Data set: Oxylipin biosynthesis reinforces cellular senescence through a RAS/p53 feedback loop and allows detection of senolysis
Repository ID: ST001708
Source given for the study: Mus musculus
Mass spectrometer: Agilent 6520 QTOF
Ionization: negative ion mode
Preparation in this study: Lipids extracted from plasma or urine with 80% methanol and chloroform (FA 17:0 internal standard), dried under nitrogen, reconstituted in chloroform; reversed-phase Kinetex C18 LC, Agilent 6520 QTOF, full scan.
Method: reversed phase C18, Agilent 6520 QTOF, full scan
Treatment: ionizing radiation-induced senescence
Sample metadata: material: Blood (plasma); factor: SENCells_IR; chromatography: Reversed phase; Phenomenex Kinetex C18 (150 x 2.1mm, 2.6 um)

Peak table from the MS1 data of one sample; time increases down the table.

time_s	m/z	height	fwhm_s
22	233.029	1.1e3	15
23	233.026	8.9e2	12
28	223.021	9.3e2	20
33	1036.990	9.5e2	28
35	1112.992	7.7e2	11
36	218.007	7.8e2	12
38	176.988	1.2e3	25
41	268.955	8.0e2	9
47	102.976	1.6e3	23
48	792.856	1.2e3	14
48	983.024	9.1e2	20
50	249.963	1.7e3	38
59	173.012	1.4e3	9
59	268.953	7.9e2	23
60	156.981	1.4e3	34
61	299.007	1.2e3	12
61	232.974	7.6e2	18
62	116.972	1.2e3	5
62	92.928	1.1e3	14
63	119.946	1.3e3	10
63	172.941	9.1e2	61
63	171.027	8.0e2	5
63	94.925	7.5e2	9
64	131.013	1.2e3	5
65	146.982	1.7e3	13
66	172.831	1.3e3	11
67	226.978	2.0e3	18
67	170.833	1.7e3	8
67	249.966	9.6e2	12
70	168.836	1.0e3	11
70	160.841	8.7e2	8
70	162.839	8.2e2	10
76	1036.994	7.9e2	19
80	556.004	1.4e3	9
91	656.886	8.9e2	30
91	498.913	7.6e2	14
102	268.951	8.3e2	15
109	362.940	7.9e2	33
124	1036.995	8.9e2	33
128	768.864	1.0e3	33
129	156.982	9.6e2	25
130	362.938	1.3e3	20
130	117.056	1.1e3	26
140	709.937	8.4e2	16
147	176.988	1.0e3	72
148	656.884	1.1e3	15
153	249.963	1.5e3	103
154	680.036	1.2e3	339
160	1055.953	1.6e3	97
168	156.983	1.1e3	26
172	1112.987	1.0e3	64
173	792.860	1.1e3	63
176	498.913	8.2e2	9
178	1055.942	1.3e3	43
178	114.991	1.2e3	11
186	156.981	9.1e2	41
188	1036.995	1.0e3	11
193	249.964	1.5e3	117
198	362.940	9.7e2	18
201	173.012	1.0e3	27
203	226.979	8.4e2	36
205	268.953	9.7e2	16
216	281.250	1.1e3	13
221	1036.988	8.8e2	36
225	173.012	1.2e3	16
226	1055.943	1.4e3	24
227	656.885	1.5e3	67
227	792.857	1.0e3	28
236	768.865	9.4e2	49
238	156.983	8.7e2	12
239	362.940	9.7e2	52
239	983.022	8.5e2	64
245	117.055	1.1e3	13
245	770.863	8.3e2	22
247	556.002	1.4e3	18
249	268.954	7.7e2	39
250	176.989	1.3e3	13
251	218.005	7.7e2	12
254	966.000	1.4e3	21
266	156.981	8.7e2	44
267	226.978	8.8e2	52
274	176.988	8.5e2	24
275	93.034	1.2e3	22
277	120.033	2.0e3	18
277	114.990	1.0e3	23
285	792.861	1.1e3	19
290	102.976	1.8e3	76
294	656.886	1.3e3	44
296	120.036	1.1e3	8
296	176.987	9.8e2	15
298	362.941	9.4e2	77
306	1036.995	8.4e2	36
309	983.021	8.6e2	21
310	268.954	1.0e3	42
314	176.989	7.6e2	10
326	1055.946	1.6e3	51
326	176.987	8.8e2	7
329	841.965	8.0e2	30
336	121.029	1.1e3	34
338	249.964	1.6e3	86
339	226.978	8.6e2	33
340	281.248	1.1e3	27
341	1112.985	9.4e2	79
341	176.989	9.3e2	39
341	1122.023	8.0e2	12
342	117.056	1.4e3	24
342	709.944	8.2e2	23
362	173.012	9.1e2	26
365	249.962	1.2e3	35
367	792.859	1.1e3	15
370	1036.995	7.8e2	34
374	268.952	9.6e2	12
383	362.942	9.8e2	21
383	268.955	9.1e2	30
389	156.982	8.9e2	22
393	249.961	1.2e3	13
394	117.057	1.4e3	7
403	768.863	8.1e2	20
414	176.991	8.0e2	11
420	1112.983	8.9e2	79
427	218.006	9.4e2	31
433	768.867	7.6e2	39
435	172.942	1.1e3	12
440	281.246	8.7e2	8
444	1122.017	7.6e2	22
446	121.030	7.6e2	20
450	249.964	1.7e3	102
451	362.940	1.1e3	36
454	117.055	1.5e3	31
454	226.978	8.8e2	18
469	1055.952	1.3e3	37
469	268.955	9.9e2	10
476	121.031	1.2e3	17
476	983.025	9.3e2	34
479	117.056	1.4e3	9
480	284.266	1.6e3	10
481	172.941	1.2e3	10
492	249.963	1.5e3	75
500	656.885	2.2e3	9
504	281.249	1.0e3	10
504	156.981	1.0e3	34
507	556.002	1.5e3	237
507	173.013	7.8e2	26
515	171.100	9.4e2	10
518	1036.992	1.2e3	24
518	768.864	8.4e2	60
524	417.322	7.7e2	27
527	226.978	1.4e3	27
527	362.941	9.6e2	20
530	171.102	7.7e2	18
532	106.043	8.4e2	7
538	268.955	9.5e2	17
545	121.030	8.3e2	36
548	281.248	1.2e3	38
550	108.021	2.0e3	8
550	114.990	1.2e3	49
553	176.989	1.0e3	14
554	792.859	1.0e3	54
554	417.321	8.8e2	12
555	281.245	1.1e3	5
561	115.076	1.6e3	12
561	680.035	1.1e3	203
561	1055.937	9.3e2	23
561	983.022	8.8e2	40
564	218.933	7.6e2	7
565	281.249	1.3e3	25
569	141.020	9.9e2	9
569	268.953	9.2e2	13
569	176.987	7.9e2	14
570	150.001	9.1e2	9
571	172.941	9.0e2	49
574	171.102	1.6e3	23
576	362.941	1.0e3	89
578	841.966	8.1e2	17
586	1112.985	9.6e2	105
587	176.988	1.1e3	21
589	125.097	1.5e3	7
592	156.982	7.7e2	18
595	768.862	8.4e2	60
599	249.964	1.7e3	21
603	216.936	1.6e3	12
603	230.986	1.2e3	14
603	218.932	1.0e3	27
608	172.940	8.6e2	33
611	1055.956	1.4e3	55
611	1112.979	7.6e2	21
612	171.102	1.4e3	15
615	1036.989	7.6e2	14
619	173.013	9.5e2	15
621	121.030	8.6e2	10
622	172.941	1.1e3	10
627	216.935	1.3e3	17
628	556.003	1.5e3	38
632	268.954	8.2e2	58
633	226.979	1.9e3	80
634	176.987	8.7e2	9
637	156.982	7.7e2	29
639	983.017	1.1e3	18
642	417.320	7.9e2	58
644	1055.947	1.7e3	38
